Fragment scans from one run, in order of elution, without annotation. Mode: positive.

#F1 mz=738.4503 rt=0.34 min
729.9309 100
721.4153 32
133.0855 15
177.1111 9
89.0611 7
327.2018 5
371.2227 5
283.1735 5
730.4351 4
459.2756 4

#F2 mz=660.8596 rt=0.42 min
660.8576 100
652.3422 39
562.9271 8
480.9254 7
300.9445 6
316.9194 5
453.2071 4
497.2403 4
218.9422 4
136.9397 4

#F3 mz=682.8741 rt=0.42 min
682.8692 100
674.3555 39
497.2356 6
453.2085 4
365.1557 4
133.0856 4
409.1794 4
541.2595 3
321.1322 3
277.1047 2

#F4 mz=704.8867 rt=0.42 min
704.8834 100
696.3705 34
541.2587 4
497.2363 4
453.2119 4
365.1560 3
585.2902 2
409.1804 2
133.0862 2
321.1300 2

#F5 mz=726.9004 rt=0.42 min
726.8947 100
718.3817 32
541.2581 5
497.2354 4
453.2073 4
409.1807 4
133.0869 3
585.2893 2
717.8251 2
321.1292 2

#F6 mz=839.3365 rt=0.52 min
453.1648 100
425.1342 42
839.3369 12

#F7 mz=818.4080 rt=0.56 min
415.2105 100
432.2369 48
818.4083 29
387.1792 27
404.2054 16
119.0854 10
281.1367 6
135.0801 3

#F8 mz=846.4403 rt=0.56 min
415.2094 100
432.2359 48
846.4383 20
119.0855 14
281.1384 10
135.0802 5
397.1998 3
295.1168 3

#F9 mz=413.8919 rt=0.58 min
354.0244 100
88.1122 83
209.0860 64
133.0650 33
397.1634 13
263.0941 11
397.1938 9
155.0706 6
100.1124 4

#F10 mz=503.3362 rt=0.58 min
88.1129 100
89.1156 25

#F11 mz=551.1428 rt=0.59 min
453.1647 100
551.1400 11
491.1267 3

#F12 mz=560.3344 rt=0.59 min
542.3224 100
560.3324 59
184.0723 28
543.3965 26
524.3168 4
437.1960 4
104.1066 3
117.0911 3
291.2143 3
175.1334 3

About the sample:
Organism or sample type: Rattus norvegicus
Treatment: untrained control
Material: plasma
Time: 4 week of age
Strain: low capacity runner (LCR)
Method: RP LC-QTOF
Sex: Male
Dataset: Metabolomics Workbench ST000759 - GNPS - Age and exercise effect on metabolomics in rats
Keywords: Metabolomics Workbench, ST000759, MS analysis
